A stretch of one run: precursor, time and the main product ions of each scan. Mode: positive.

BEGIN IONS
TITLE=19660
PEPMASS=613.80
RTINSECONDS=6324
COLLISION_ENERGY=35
601.0758 919
594.3141 821
583.2462 254
563.2454 999
553.2333 464
534.8021 259
523.6047 553
522.8197 517
449.1703 366
445.7905 452
END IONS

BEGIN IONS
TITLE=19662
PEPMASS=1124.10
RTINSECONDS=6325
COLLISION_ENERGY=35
991.2292 739
971.6160 999
932.3713 350
END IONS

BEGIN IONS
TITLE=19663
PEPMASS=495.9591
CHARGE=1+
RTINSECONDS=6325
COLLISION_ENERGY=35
477.8095 999
471.2316 448
466.4394 440
454.8617 611
450.7337 530
448.3138 376
442.2749 605
435.4674 365
389.8160 417
371.7956 584
END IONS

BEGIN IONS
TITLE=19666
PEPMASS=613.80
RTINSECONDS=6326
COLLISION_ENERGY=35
601.9160 516
599.9031 456
599.1170 999
593.2283 796
569.6476 418
567.5703 766
559.0424 435
538.6725 463
536.8653 423
520.0888 408
END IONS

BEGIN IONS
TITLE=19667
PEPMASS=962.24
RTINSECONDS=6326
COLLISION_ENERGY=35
874.0375 999
767.7858 187
724.0438 70
643.2524 161
END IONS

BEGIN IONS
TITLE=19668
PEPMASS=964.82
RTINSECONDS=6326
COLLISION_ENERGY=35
930.7711 999
459.7286 507
376.4708 895
END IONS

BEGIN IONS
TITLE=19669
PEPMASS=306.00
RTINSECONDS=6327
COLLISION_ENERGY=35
287.9987 999
269.9830 221
239.8526 569
229.9166 52
227.9134 367
216.0193 50
209.9946 139
185.9226 51
END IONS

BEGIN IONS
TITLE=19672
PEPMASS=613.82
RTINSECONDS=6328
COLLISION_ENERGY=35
595.7278 413
594.3012 742
592.9971 689
584.8478 999
572.7129 999
567.0097 449
539.8205 344
537.4976 331
528.3107 439
458.7542 544
END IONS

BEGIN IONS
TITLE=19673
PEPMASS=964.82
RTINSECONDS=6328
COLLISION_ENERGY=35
934.5998 782
918.4929 473
886.1742 506
873.0714 999
824.5963 351
756.4384 310
462.9469 301
311.3353 507
END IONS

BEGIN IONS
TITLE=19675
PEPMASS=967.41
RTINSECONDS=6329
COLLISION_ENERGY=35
949.5845 999
END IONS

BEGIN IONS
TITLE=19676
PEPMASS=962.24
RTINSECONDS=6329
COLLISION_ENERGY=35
943.2620 293
939.1263 999
897.3553 616
875.0583 185
855.7756 294
END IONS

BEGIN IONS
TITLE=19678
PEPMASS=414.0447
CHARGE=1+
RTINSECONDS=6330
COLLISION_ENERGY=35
404.6652 284
400.2596 134
398.4757 146
396.1467 232
395.1448 115
385.8383 114
378.9374 132
369.3118 116
323.9864 999
294.1021 254
END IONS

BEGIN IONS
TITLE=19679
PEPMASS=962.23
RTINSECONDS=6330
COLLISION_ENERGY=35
878.2173 506
853.7582 999
424.2424 230
373.0427 311
284.0824 312
END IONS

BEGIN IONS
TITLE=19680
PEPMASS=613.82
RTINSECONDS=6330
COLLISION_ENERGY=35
595.4452 690
569.3851 856
568.2501 349
567.3683 604
560.3803 363
554.0258 999
533.3810 418
531.9919 964
523.2908 526
490.8724 318
END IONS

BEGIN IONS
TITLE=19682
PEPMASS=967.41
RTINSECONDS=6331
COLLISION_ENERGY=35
948.4738 999
902.8773 799
627.1262 799
280.8769 485
END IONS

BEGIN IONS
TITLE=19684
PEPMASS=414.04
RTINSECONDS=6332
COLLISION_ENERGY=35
404.7102 259
401.7827 89
395.9136 115
393.7532 122
384.3855 161
372.7958 83
369.8223 76
339.8345 146
324.0138 999
294.0994 104
END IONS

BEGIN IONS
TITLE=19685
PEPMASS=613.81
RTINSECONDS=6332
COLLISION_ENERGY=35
604.3568 485
595.8716 475
595.1005 999
583.3217 623
566.8914 571
565.9509 639
553.2680 612
546.2722 806
543.0282 682
523.8111 601
END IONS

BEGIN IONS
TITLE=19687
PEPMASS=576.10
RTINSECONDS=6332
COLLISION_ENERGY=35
567.0938 530
557.8517 999
557.0255 473
554.4772 349
545.4575 664
517.7840 402
500.5468 535
497.1294 609
486.1174 661
456.2714 401
END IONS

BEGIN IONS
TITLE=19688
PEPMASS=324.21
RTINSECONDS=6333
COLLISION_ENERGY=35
306.0201 487
287.9784 999
269.9688 277
268.1544 724
251.9175 120
239.8777 127
233.9373 919
227.8567 77
203.8184 61
185.9311 95
END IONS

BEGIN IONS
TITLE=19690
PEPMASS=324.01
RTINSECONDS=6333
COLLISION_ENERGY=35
305.9750 519
298.9176 46
288.0447 999
269.9492 196
268.2140 788
251.9617 110
239.9346 76
234.0061 761
216.0614 47
185.8903 127
END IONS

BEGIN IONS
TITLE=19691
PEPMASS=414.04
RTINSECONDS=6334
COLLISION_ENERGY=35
404.4922 270
396.0967 226
395.2598 208
393.3249 148
372.8964 127
369.8120 128
368.8770 115
339.9474 239
324.0448 999
294.0556 166
END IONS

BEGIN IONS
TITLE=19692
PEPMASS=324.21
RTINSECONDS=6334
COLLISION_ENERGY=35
309.8141 46
306.0088 455
287.9651 999
269.8599 254
268.2759 856
251.9722 107
239.8307 92
233.9216 788
227.9516 49
185.9393 99
END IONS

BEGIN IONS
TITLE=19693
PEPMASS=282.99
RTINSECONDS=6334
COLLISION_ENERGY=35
267.1680 127
264.9759 575
254.8942 77
241.9221 64
239.0070 145
236.9026 999
223.0333 217
218.9885 97
200.9453 65
176.8987 102
END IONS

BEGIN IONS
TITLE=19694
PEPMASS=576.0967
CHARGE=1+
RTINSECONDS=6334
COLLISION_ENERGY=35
571.1882 274
566.7153 999
558.3541 331
554.2672 480
553.2496 341
547.0167 538
517.6668 463
509.3380 350
493.5775 306
456.2432 272
END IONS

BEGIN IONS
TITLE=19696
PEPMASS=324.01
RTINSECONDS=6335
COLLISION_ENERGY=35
305.9725 439
288.0449 999
269.8793 239
268.2404 782
257.7823 81
251.9288 113
239.8934 121
234.0017 881
215.9432 72
185.9734 98
END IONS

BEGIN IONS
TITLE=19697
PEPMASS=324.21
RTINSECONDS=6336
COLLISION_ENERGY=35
306.0202 512
288.0505 999
269.9225 232
268.1754 996
251.9449 68
239.9173 98
233.9843 905
227.9543 78
203.8438 63
185.9657 113
END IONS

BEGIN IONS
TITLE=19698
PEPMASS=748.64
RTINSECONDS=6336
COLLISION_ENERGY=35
704.3849 405
688.8214 999
654.8688 904
END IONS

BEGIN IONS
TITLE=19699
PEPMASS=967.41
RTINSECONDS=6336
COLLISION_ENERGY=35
376.5671 999
END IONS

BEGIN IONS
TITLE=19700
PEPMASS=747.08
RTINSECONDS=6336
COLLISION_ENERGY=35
728.3887 421
691.6350 661
676.2874 718
662.2813 229
648.2090 999
616.3975 599
571.7984 171
END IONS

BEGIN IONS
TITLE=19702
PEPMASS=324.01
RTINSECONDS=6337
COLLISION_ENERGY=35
306.0439 496
287.9778 959
269.8827 260
268.1635 999
251.9509 108
239.9111 120
233.9396 908
227.8096 68
216.0353 46
185.9650 130
END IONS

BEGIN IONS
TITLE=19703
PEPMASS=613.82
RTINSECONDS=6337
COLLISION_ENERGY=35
598.2064 554
587.8275 297
578.2948 304
575.6450 593
565.6121 999
561.0312 861
551.8259 466
538.1970 779
518.9991 529
373.8677 850
END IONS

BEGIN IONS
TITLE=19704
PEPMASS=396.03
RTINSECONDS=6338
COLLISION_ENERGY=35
378.1190 931
366.0005 753
349.8447 339
336.1203 424
317.0337 688
306.1157 933
284.0971 453
276.0942 924
234.0009 999
215.9594 489
END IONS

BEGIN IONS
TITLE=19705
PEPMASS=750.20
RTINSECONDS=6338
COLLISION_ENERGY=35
732.9330 349
719.7739 200
718.7175 989
710.6908 298
704.6537 584
701.5036 531
674.5178 999
667.5362 318
639.9628 416
569.8015 758
END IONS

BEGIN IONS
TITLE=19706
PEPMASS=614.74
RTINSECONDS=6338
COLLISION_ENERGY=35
605.8884 427
605.1505 387
602.0356 365
585.4496 456
584.5881 999
577.9075 280
564.2893 335
525.7285 278
524.7890 411
468.0371 267
END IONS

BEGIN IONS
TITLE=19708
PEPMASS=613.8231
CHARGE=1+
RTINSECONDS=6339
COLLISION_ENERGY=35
594.8558 258
593.3355 408
580.4734 344
569.8565 417
566.4698 999
559.1553 562
558.3768 533
541.5759 474
523.8813 445
488.8872 296
END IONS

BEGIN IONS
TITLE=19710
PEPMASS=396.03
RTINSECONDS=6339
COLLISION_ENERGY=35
387.2122 619
378.0389 912
374.9765 235
367.3665 246
359.9216 241
337.0741 243
336.0032 571
306.1226 910
276.0621 999
233.9471 775
END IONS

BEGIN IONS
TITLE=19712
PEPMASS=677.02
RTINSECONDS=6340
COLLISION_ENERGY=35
669.7917 377
663.4334 455
651.5546 293
645.4720 999
640.4033 607
632.8146 92
616.6137 116
570.9296 120
555.8769 275
530.0108 702
END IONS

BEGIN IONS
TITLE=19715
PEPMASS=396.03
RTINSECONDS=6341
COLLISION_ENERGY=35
386.8683 226
378.0153 722
374.8383 277
366.0475 248
355.9341 247
336.7847 174
336.0122 486
305.9161 765
276.0695 813
233.9484 999
END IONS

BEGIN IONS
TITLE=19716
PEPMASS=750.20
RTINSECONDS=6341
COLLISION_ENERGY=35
738.4951 392
718.1016 480
708.1685 324
704.7062 649
703.6912 374
701.3832 824
696.6808 583
627.8002 420
623.3303 999
621.6948 536
END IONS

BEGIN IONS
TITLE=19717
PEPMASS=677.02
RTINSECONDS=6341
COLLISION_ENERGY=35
662.4389 547
661.4227 707
658.3425 482
654.0256 431
647.8453 999
599.6746 358
582.3553 454
547.9681 553
538.2341 451
367.6793 545
END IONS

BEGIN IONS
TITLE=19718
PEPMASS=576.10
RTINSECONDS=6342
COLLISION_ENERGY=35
562.3947 769
560.8887 423
558.3361 280
557.7314 331
553.6316 781
546.0489 999
540.8828 504
528.6088 278
496.7340 667
472.0040 273
END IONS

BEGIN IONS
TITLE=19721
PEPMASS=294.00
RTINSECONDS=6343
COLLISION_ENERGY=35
276.0602 999
257.7563 44
234.0394 126
END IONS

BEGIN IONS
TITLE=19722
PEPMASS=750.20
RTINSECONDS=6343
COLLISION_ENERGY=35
750.1957 142
731.7343 231
727.5974 369
706.6683 973
702.4808 218
701.6390 419
684.8438 999
627.6807 218
537.9940 369
389.9152 779
END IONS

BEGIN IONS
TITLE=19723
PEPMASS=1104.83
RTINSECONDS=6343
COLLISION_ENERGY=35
758.0704 342
302.4104 999
END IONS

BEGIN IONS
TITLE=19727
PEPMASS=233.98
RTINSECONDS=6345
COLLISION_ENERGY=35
215.9884 999
203.8121 213
185.9769 258
173.9284 95
END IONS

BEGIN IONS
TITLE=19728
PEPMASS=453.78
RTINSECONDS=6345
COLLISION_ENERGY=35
408.8152 296
379.8175 51
363.8774 999
END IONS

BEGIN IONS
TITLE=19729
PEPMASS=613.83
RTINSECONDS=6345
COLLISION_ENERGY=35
604.9745 526
602.2781 246
600.2714 250
598.2524 999
596.0477 253
584.2188 281
580.6882 449
570.8184 248
549.7984 291
523.6986 294
END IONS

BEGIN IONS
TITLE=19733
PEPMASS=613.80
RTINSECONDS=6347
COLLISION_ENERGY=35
604.4177 742
601.0809 960
597.8663 567
581.9019 626
575.7416 554
572.1800 638
568.0846 568
560.8593 999
539.6849 692
523.3489 786
END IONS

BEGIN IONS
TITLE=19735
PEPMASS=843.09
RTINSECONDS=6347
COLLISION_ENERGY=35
829.2946 999
824.5271 372
819.4352 989
796.7092 129
795.8677 192
782.8961 662
775.6617 183
757.7013 214
752.6314 66
713.4070 236
END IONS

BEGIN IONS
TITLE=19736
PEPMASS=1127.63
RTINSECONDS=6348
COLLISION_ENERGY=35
1107.4030 999
1047.3490 134
END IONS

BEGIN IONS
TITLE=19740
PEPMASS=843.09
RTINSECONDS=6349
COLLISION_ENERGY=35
825.4457 840
824.5143 180
823.8474 407
822.9339 226
819.6345 381
796.0630 175
785.2068 556
766.6196 301
723.4865 999
713.8353 372
END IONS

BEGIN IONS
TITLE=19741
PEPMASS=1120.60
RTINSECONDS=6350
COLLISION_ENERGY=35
990.4226 140
956.4551 126
890.5726 999
889.9630 139
868.6656 167
END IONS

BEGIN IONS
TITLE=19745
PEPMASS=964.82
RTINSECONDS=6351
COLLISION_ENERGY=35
816.2768 999
END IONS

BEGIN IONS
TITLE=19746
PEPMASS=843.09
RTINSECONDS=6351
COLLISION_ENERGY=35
644.5084 999
555.4592 336
END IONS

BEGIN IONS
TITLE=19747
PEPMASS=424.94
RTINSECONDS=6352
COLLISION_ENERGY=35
416.0427 999
415.2922 829
411.0244 744
409.1036 468
407.2784 492
395.9828 565
395.3316 963
393.1856 483
386.2462 694
378.9474 979
END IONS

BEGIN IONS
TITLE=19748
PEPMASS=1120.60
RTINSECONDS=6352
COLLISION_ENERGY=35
968.6890 999
END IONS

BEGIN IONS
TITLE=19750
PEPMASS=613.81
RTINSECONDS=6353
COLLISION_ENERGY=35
604.4450 946
594.2057 468
588.2606 611
585.5685 991
584.7230 472
552.7186 999
533.4440 514
524.9135 493
486.3201 637
307.7764 481
END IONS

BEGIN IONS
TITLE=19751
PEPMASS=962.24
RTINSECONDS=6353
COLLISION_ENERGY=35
929.4717 999
871.6898 338
713.9373 393
END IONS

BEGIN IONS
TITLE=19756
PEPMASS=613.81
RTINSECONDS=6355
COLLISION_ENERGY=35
604.1052 515
600.9962 661
592.0695 582
590.3901 999
587.7104 669
575.9904 642
556.4449 702
552.6083 892
533.5958 956
523.8753 705
END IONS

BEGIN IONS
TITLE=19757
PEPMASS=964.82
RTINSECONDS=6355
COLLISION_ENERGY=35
905.5555 999
743.0135 762
END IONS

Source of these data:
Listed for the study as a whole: food metagenome, blank sample
MS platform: LTQ-FT (Thermo Fisher Scientific)
This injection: food: Honey; organism: food metagenome
Project: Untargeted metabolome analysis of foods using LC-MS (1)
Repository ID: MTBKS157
